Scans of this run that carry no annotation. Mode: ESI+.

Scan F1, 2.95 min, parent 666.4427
mz 88.038 intens 5
mz 102.055 intens 12
mz 148.060 intens 10
mz 174.078 intens 6
mz 390.338 intens 8
mz 391.344 intens 4
mz 450.361 intens 4
mz 468.369 intens 13
mz 469.372 intens 3
mz 486.383 intens 24
mz 487.386 intens 6
mz 504.391 intens 100
mz 505.396 intens 21
mz 666.446 intens 38

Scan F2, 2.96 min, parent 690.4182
mz 85.027 intens 15
mz 97.029 intens 13
mz 97.949 intens 14
mz 98.985 intens 54
mz 111.120 intens 17
mz 142.049 intens 13
mz 148.060 intens 28
mz 173.020 intens 18
mz 338.347 intens 39
mz 356.354 intens 37
mz 357.360 intens 19
mz 374.366 intens 17
mz 414.311 intens 13
mz 510.387 intens 15
mz 527.367 intens 14
mz 528.356 intens 12
mz 528.399 intens 36
mz 529.313 intens 13
mz 529.391 intens 59
mz 529.448 intens 21
mz 530.396 intens 19
mz 690.420 intens 100

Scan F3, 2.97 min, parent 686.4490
mz 114.050 intens 12
mz 148.062 intens 21
mz 151.038 intens 46
mz 168.031 intens 20
mz 338.340 intens 41
mz 339.346 intens 17
mz 356.355 intens 80
mz 374.368 intens 100
mz 505.398 intens 31
mz 506.393 intens 22
mz 507.347 intens 22
mz 520.409 intens 14
mz 522.414 intens 13
mz 523.391 intens 34
mz 524.361 intens 75
mz 524.393 intens 76
mz 525.411 intens 50
mz 526.427 intens 14
mz 536.415 intens 44
mz 537.408 intens 15
mz 567.450 intens 18
mz 686.441 intens 65

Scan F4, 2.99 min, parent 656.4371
mz 138.055 intens 100
mz 139.059 intens 8
mz 494.385 intens 29
mz 495.384 intens 8
mz 496.373 intens 3
mz 656.437 intens 90

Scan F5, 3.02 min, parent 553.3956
mz 81.069 intens 24
mz 83.082 intens 19
mz 95.084 intens 69
mz 97.099 intens 20
mz 107.086 intens 15
mz 109.102 intens 62
mz 121.102 intens 14
mz 123.118 intens 14
mz 137.132 intens 15
mz 149.133 intens 15
mz 163.152 intens 12
mz 293.284 intens 12
mz 297.278 intens 45
mz 301.296 intens 13
mz 311.295 intens 37
mz 319.301 intens 77
mz 320.302 intens 17
mz 337.311 intens 100
mz 338.317 intens 22
mz 355.323 intens 12
mz 391.340 intens 21
mz 392.343 intens 14

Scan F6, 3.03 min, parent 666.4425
mz 102.054 intens 14
mz 103.040 intens 21
mz 109.030 intens 10
mz 148.065 intens 16
mz 182.055 intens 12
mz 199.061 intens 11
mz 305.282 intens 12
mz 320.338 intens 12
mz 338.340 intens 21
mz 356.354 intens 34
mz 374.365 intens 66
mz 380.366 intens 21
mz 390.337 intens 11
mz 397.336 intens 11
mz 450.350 intens 10
mz 468.377 intens 25
mz 486.379 intens 49
mz 503.360 intens 11
mz 504.321 intens 10
mz 504.390 intens 81
mz 505.412 intens 21
mz 666.445 intens 100

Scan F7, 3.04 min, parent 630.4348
mz 85.028 intens 5
mz 85.064 intens 6
mz 95.024 intens 5
mz 111.057 intens 6
mz 112.048 intens 55
mz 113.032 intens 10
mz 138.068 intens 22
mz 165.141 intens 8
mz 212.092 intens 5
mz 296.169 intens 10
mz 320.333 intens 23
mz 338.344 intens 47
mz 356.352 intens 12
mz 412.290 intens 5
mz 432.358 intens 25
mz 445.200 intens 7
mz 450.369 intens 33
mz 468.256 intens 6
mz 468.380 intens 100
mz 469.385 intens 17
mz 470.401 intens 7
mz 471.364 intens 8

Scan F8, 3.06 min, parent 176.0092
mz 76.999 intens 8
mz 79.022 intens 3
mz 85.983 intens 4
mz 86.004 intens 62
mz 86.112 intens 4
mz 86.995 intens 9
mz 87.994 intens 3
mz 94.984 intens 5
mz 95.010 intens 100
mz 96.005 intens 20
mz 96.980 intens 4
mz 104.014 intens 43
mz 107.000 intens 5
mz 116.006 intens 52
mz 118.950 intens 4
mz 120.141 intens 3
mz 125.013 intens 11
mz 137.940 intens 4
mz 146.014 intens 11

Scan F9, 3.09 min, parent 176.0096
mz 77.000 intens 15
mz 78.962 intens 4
mz 86.004 intens 44
mz 86.993 intens 5
mz 95.009 intens 100
mz 95.041 intens 3
mz 95.998 intens 7
mz 104.015 intens 36
mz 106.998 intens 7
mz 107.099 intens 4
mz 116.006 intens 26
mz 125.010 intens 9
mz 146.008 intens 7

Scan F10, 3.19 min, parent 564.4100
mz 81.069 intens 11
mz 95.083 intens 9
mz 97.100 intens 11
mz 109.089 intens 12
mz 137.129 intens 3
mz 294.311 intens 4
mz 303.300 intens 8
mz 305.326 intens 4
mz 320.332 intens 17
mz 321.322 intens 8
mz 327.019 intens 4
mz 338.340 intens 100
mz 339.344 intens 24
mz 348.328 intens 18
mz 349.330 intens 4
mz 356.351 intens 9
mz 366.337 intens 76
mz 367.340 intens 23
mz 384.346 intens 41
mz 385.347 intens 9
mz 402.361 intens 29
mz 403.371 intens 13

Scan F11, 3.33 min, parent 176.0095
mz 72.990 intens 3
mz 76.998 intens 8
mz 77.986 intens 8
mz 80.010 intens 4
mz 86.002 intens 30
mz 86.074 intens 4
mz 86.992 intens 3
mz 94.961 intens 4
mz 95.009 intens 100
mz 95.992 intens 6
mz 96.019 intens 5
mz 97.005 intens 8
mz 104.015 intens 42
mz 107.000 intens 3
mz 107.988 intens 7
mz 116.005 intens 19
mz 125.011 intens 20
mz 129.010 intens 3
mz 146.007 intens 15

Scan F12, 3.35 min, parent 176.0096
mz 76.998 intens 14
mz 77.987 intens 9
mz 79.976 intens 5
mz 81.968 intens 6
mz 86.004 intens 35
mz 86.993 intens 6
mz 92.978 intens 4
mz 95.009 intens 100
mz 95.995 intens 8
mz 97.005 intens 9
mz 102.013 intens 4
mz 104.013 intens 52
mz 105.012 intens 4
mz 107.001 intens 6
mz 116.006 intens 31
mz 116.966 intens 4
mz 116.992 intens 6
mz 125.010 intens 6
mz 146.006 intens 17

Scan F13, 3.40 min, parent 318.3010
mz 81.070 intens 7
mz 84.959 intens 100
mz 86.057 intens 6
mz 102.970 intens 33
mz 109.102 intens 9
mz 162.974 intens 88
mz 165.088 intens 6
mz 180.984 intens 56
mz 198.995 intens 20
mz 236.250 intens 8
mz 240.990 intens 32
mz 252.267 intens 10
mz 258.999 intens 11
mz 264.266 intens 8
mz 270.280 intens 16
mz 282.277 intens 19
mz 300.269 intens 11
mz 300.299 intens 17
mz 301.296 intens 12

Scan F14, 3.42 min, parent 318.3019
mz 74.048 intens 7
mz 81.072 intens 10
mz 84.943 intens 14
mz 84.959 intens 100
mz 102.973 intens 21
mz 134.979 intens 9
mz 162.975 intens 82
mz 180.952 intens 6
mz 180.987 intens 62
mz 182.977 intens 4
mz 193.056 intens 8
mz 198.998 intens 17
mz 200.927 intens 6
mz 240.984 intens 7
mz 252.281 intens 6
mz 270.281 intens 14
mz 282.274 intens 20

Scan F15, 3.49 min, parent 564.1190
mz 200.092 intens 4
mz 230.063 intens 11
mz 258.049 intens 3
mz 259.171 intens 4
mz 272.729 intens 5
mz 273.027 intens 8
mz 273.075 intens 100
mz 273.294 intens 3
mz 274.078 intens 12
mz 275.084 intens 7
mz 311.024 intens 12
mz 329.033 intens 7
mz 330.050 intens 3
mz 347.045 intens 64
mz 347.339 intens 3
mz 348.055 intens 14
mz 356.131 intens 4
mz 365.053 intens 28
mz 366.003 intens 4
mz 366.060 intens 5
mz 389.116 intens 4
mz 545.141 intens 4

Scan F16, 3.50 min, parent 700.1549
mz 273.076 intens 100
mz 274.080 intens 14
mz 311.026 intens 5
mz 329.033 intens 9
mz 347.045 intens 27
mz 348.048 intens 4
mz 365.057 intens 21
mz 583.094 intens 15
mz 584.097 intens 6
mz 601.106 intens 19
mz 602.109 intens 8

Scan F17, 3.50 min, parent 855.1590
mz 93.925 intens 9
mz 112.151 intens 7
mz 230.055 intens 11
mz 273.079 intens 62
mz 279.081 intens 7
mz 311.022 intens 17
mz 311.138 intens 7
mz 329.032 intens 32
mz 347.041 intens 57
mz 348.055 intens 13
mz 365.003 intens 9
mz 365.057 intens 100
mz 366.061 intens 16
mz 456.288 intens 7
mz 465.053 intens 18
mz 468.178 intens 8
mz 472.284 intens 9
mz 571.318 intens 7
mz 583.089 intens 38
mz 584.098 intens 10
mz 601.046 intens 8
mz 601.102 intens 53

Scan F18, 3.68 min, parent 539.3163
mz 86.097 intens 31
mz 104.107 intens 100
mz 124.998 intens 7
mz 162.946 intens 9
mz 180.956 intens 8
mz 184.071 intens 19
mz 190.961 intens 6
mz 216.978 intens 8
mz 231.060 intens 7
mz 236.976 intens 6
mz 240.096 intens 10
mz 254.995 intens 6
mz 258.039 intens 9
mz 320.203 intens 6
mz 337.203 intens 26
mz 337.273 intens 9
mz 473.196 intens 22
mz 502.256 intens 12
mz 502.335 intens 25
mz 503.321 intens 7
mz 509.778 intens 15
mz 539.318 intens 57

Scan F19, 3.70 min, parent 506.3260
mz 71.073 intens 9
mz 72.081 intens 83
mz 79.053 intens 4
mz 86.097 intens 14
mz 90.086 intens 4
mz 95.086 intens 5
mz 104.106 intens 25
mz 107.048 intens 4
mz 117.069 intens 4
mz 119.084 intens 13
mz 121.099 intens 13
mz 133.099 intens 6
mz 139.116 intens 5
mz 161.137 intens 5
mz 184.070 intens 40
mz 305.287 intens 4
mz 337.274 intens 100
mz 338.281 intens 12
mz 443.150 intens 5
mz 488.310 intens 6
mz 490.272 intens 5
mz 506.326 intens 44

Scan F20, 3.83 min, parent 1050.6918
mz 81.069 intens 6
mz 95.086 intens 11
mz 97.101 intens 6
mz 107.084 intens 6
mz 109.101 intens 15
mz 121.102 intens 5
mz 122.110 intens 7
mz 123.117 intens 7
mz 127.039 intens 7
mz 133.100 intens 7
mz 137.132 intens 9
mz 149.133 intens 7
mz 151.147 intens 7
mz 161.132 intens 6
mz 175.150 intens 11
mz 245.226 intens 36
mz 263.238 intens 100
mz 337.275 intens 58
mz 338.280 intens 11
mz 355.286 intens 63
mz 356.293 intens 16
mz 534.367 intens 10

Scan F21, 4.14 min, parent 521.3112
mz 86.095 intens 3
mz 96.988 intens 3
mz 104.106 intens 4
mz 124.999 intens 7
mz 126.029 intens 1
mz 156.042 intens 4
mz 165.058 intens 2
mz 171.057 intens 2
mz 183.037 intens 2
mz 184.073 intens 17
mz 186.044 intens 1
mz 277.126 intens 1
mz 287.100 intens 1
mz 353.234 intens 1
mz 409.336 intens 1
mz 435.208 intens 2
mz 463.303 intens 5
mz 502.323 intens 1
mz 505.461 intens 2
mz 518.201 intens 2
mz 519.205 intens 1
mz 521.307 intens 100

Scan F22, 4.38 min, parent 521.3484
mz 117.033 intens 13
mz 145.028 intens 52
mz 146.033 intens 5
mz 149.062 intens 9
mz 177.054 intens 100
mz 178.059 intens 8

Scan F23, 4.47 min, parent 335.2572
mz 80.023 intens 5
mz 81.107 intens 4
mz 82.074 intens 7
mz 89.079 intens 4
mz 224.140 intens 8
mz 255.957 intens 7
mz 256.233 intens 8
mz 256.261 intens 17
mz 257.263 intens 48
mz 260.910 intens 7
mz 335.254 intens 100

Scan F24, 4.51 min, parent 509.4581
mz 95.084 intens 4
mz 97.068 intens 11
mz 107.079 intens 4
mz 117.035 intens 13
mz 132.826 intens 6
mz 134.036 intens 4
mz 135.118 intens 3
mz 145.028 intens 56
mz 146.026 intens 3
mz 149.061 intens 17
mz 171.137 intens 4
mz 171.958 intens 5
mz 177.055 intens 100
mz 178.059 intens 8
mz 237.221 intens 6
mz 291.235 intens 3
mz 350.346 intens 3
mz 457.255 intens 3
mz 461.140 intens 4

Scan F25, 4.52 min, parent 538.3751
mz 117.028 intens 10
mz 125.078 intens 9
mz 145.003 intens 7
mz 145.028 intens 100
mz 146.030 intens 7
mz 149.063 intens 7
mz 149.120 intens 8
mz 159.117 intens 9
mz 177.053 intens 80
mz 245.233 intens 13
mz 282.283 intens 11
mz 288.209 intens 9
mz 338.249 intens 7
mz 374.354 intens 9
mz 383.296 intens 4
mz 478.340 intens 11
mz 519.196 intens 5
mz 530.397 intens 4

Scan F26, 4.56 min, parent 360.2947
mz 79.021 intens 100
mz 81.070 intens 4
mz 83.047 intens 5
mz 111.050 intens 5
mz 114.091 intens 10
mz 119.058 intens 4
mz 121.099 intens 4
mz 135.119 intens 10
mz 138.134 intens 5
mz 156.138 intens 4
mz 165.160 intens 4
mz 177.169 intens 8
mz 197.188 intens 4
mz 226.220 intens 4
mz 247.247 intens 11
mz 265.258 intens 15
mz 281.693 intens 3
mz 282.275 intens 31
mz 283.261 intens 4
mz 286.912 intens 5
mz 343.151 intens 4

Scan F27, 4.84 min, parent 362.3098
mz 79.021 intens 30
mz 153.960 intens 7
mz 284.296 intens 100
mz 285.295 intens 16
mz 298.883 intens 11
mz 325.330 intens 4

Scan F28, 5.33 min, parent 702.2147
mz 73.047 intens 24
mz 91.058 intens 21
mz 149.044 intens 15
mz 167.054 intens 27
mz 223.065 intens 31
mz 225.044 intens 73
mz 226.044 intens 14
mz 227.037 intens 14
mz 281.051 intens 13
mz 282.052 intens 11
mz 283.033 intens 15
mz 285.011 intens 49
mz 297.082 intens 21
mz 299.062 intens 100
mz 300.059 intens 26
mz 355.070 intens 96
mz 356.072 intens 15
mz 359.029 intens 40
mz 371.104 intens 56
mz 372.106 intens 12
mz 429.088 intens 36
mz 445.123 intens 14

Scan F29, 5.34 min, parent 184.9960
mz 75.944 intens 10
mz 78.012 intens 25
mz 92.934 intens 13
mz 105.936 intens 16
mz 108.981 intens 10
mz 122.939 intens 12
mz 123.948 intens 9
mz 124.993 intens 19
mz 126.989 intens 13
mz 128.963 intens 19
mz 137.935 intens 17
mz 151.942 intens 22
mz 152.952 intens 9
mz 153.960 intens 100
mz 154.929 intens 9
mz 154.999 intens 19
mz 156.947 intens 32
mz 158.945 intens 12
mz 166.944 intens 44
mz 167.940 intens 11
mz 168.939 intens 12
mz 174.958 intens 9

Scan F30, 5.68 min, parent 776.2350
mz 73.046 intens 24
mz 91.056 intens 26
mz 167.060 intens 12
mz 207.035 intens 10
mz 223.064 intens 54
mz 225.043 intens 50
mz 281.051 intens 34
mz 285.009 intens 50
mz 297.080 intens 21
mz 299.060 intens 63
mz 300.060 intens 15
mz 341.020 intens 9
mz 355.071 intens 100
mz 356.074 intens 20
mz 357.067 intens 13
mz 359.029 intens 33
mz 361.024 intens 14
mz 371.100 intens 34
mz 429.088 intens 35
mz 430.090 intens 25
mz 445.121 intens 10
mz 446.122 intens 15

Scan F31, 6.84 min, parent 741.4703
mz 251.044 intens 7
mz 327.080 intens 21
mz 328.085 intens 4
mz 383.141 intens 32
mz 384.152 intens 12
mz 439.141 intens 4
mz 439.206 intens 33
mz 440.211 intens 13
mz 495.182 intens 6
mz 495.271 intens 84
mz 496.276 intens 33
mz 497.279 intens 7
mz 551.335 intens 48
mz 552.339 intens 21
mz 552.481 intens 4
mz 607.335 intens 5
mz 607.400 intens 82
mz 608.398 intens 30
mz 663.461 intens 100
mz 664.410 intens 4
mz 664.462 intens 39
mz 685.444 intens 6

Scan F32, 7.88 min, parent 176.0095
mz 76.997 intens 9
mz 77.986 intens 5
mz 86.003 intens 34
mz 86.992 intens 5
mz 95.009 intens 100
mz 96.009 intens 7
mz 104.015 intens 27
mz 107.002 intens 5
mz 116.006 intens 29
mz 116.993 intens 3
mz 117.998 intens 3
mz 125.011 intens 11
mz 137.001 intens 4
mz 146.007 intens 9

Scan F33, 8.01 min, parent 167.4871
mz 78.016 intens 13
mz 79.020 intens 15
mz 90.998 intens 16
mz 92.992 intens 25
mz 93.991 intens 20
mz 100.004 intens 47
mz 101.008 intens 15
mz 101.998 intens 100
mz 103.008 intens 14
mz 103.997 intens 17
mz 108.018 intens 76
mz 111.006 intens 22
mz 112.016 intens 12
mz 121.009 intens 18
mz 131.848 intens 17
mz 133.988 intens 14
mz 138.018 intens 21
mz 148.914 intens 14
mz 152.000 intens 16
mz 155.025 intens 15
mz 157.945 intens 15
mz 165.952 intens 13

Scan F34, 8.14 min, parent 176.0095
mz 76.997 intens 15
mz 86.004 intens 45
mz 86.993 intens 21
mz 95.008 intens 100
mz 95.995 intens 5
mz 96.011 intens 6
mz 97.998 intens 6
mz 99.005 intens 10
mz 104.015 intens 68
mz 107.992 intens 5
mz 108.010 intens 4
mz 109.986 intens 3
mz 116.005 intens 28
mz 125.013 intens 9
mz 137.001 intens 8
mz 146.008 intens 11
mz 147.003 intens 4
mz 154.969 intens 3
mz 171.907 intens 4

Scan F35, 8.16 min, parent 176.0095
mz 72.994 intens 4
mz 77.000 intens 4
mz 77.983 intens 4
mz 86.003 intens 30
mz 86.993 intens 10
mz 87.993 intens 5
mz 94.985 intens 4
mz 95.009 intens 100
mz 95.039 intens 3
mz 97.005 intens 4
mz 99.989 intens 8
mz 104.014 intens 24
mz 106.997 intens 11
mz 107.998 intens 6
mz 116.006 intens 39
mz 116.997 intens 4

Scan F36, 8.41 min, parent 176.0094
mz 76.998 intens 6
mz 77.988 intens 7
mz 86.002 intens 28
mz 86.995 intens 8
mz 88.004 intens 4
mz 95.009 intens 100
mz 104.013 intens 21
mz 106.997 intens 4
mz 116.005 intens 32
mz 117.006 intens 4
mz 125.013 intens 3
mz 146.008 intens 11

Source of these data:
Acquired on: Maxis II HD Bruker q-TOF
Material: 1H-pyrrole-2-carboxylic acid
Run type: standard
Data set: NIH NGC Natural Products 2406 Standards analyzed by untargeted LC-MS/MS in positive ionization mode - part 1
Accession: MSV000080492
